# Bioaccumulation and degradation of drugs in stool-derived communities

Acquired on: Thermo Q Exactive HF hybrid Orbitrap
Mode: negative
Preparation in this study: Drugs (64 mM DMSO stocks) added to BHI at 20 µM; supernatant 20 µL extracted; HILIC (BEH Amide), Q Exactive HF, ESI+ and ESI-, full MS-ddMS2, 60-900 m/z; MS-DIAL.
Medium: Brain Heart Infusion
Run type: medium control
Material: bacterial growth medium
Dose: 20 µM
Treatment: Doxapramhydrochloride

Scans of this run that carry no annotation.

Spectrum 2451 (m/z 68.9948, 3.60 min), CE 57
(68.5281 5)|(68.9949 100)

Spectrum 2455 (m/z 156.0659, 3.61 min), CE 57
(65.7788 75)|(85.7472 100)|(103.0180 80)

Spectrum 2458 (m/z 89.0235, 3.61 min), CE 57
(59.6796 37)|(65.3761 42)|(89.0236 100)

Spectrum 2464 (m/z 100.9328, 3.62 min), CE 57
(54.0135 22)|(100.9327 100)

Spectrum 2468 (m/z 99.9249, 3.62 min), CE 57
(52.3337 7)|(59.2919 7)|(70.5740 7)|(99.9248 100)

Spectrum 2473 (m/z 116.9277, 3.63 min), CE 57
(73.0285 3)|(99.9249 70)|(100.9247 2)|(116.9277 100)

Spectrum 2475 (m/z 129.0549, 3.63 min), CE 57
(73.8745 92)|(92.9974 94)|(111.3685 100)

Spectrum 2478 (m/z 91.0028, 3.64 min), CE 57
(63.4741 85)|(69.9841 100)

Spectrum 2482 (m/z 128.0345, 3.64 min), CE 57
(128.0345 100)

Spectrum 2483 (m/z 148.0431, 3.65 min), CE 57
(62.8020 94)|(68.8295 99)|(87.0636 100)|(91.9677 98)|(145.7455 98)

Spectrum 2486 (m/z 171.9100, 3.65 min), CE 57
(99.9250 100)|(104.9304 6)|(115.9206 7)|(171.9101 23)

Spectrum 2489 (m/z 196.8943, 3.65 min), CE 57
(63.3805 8)|(74.6873 8)|(78.9581 100)|(152.9041 41)|(196.8943 98)
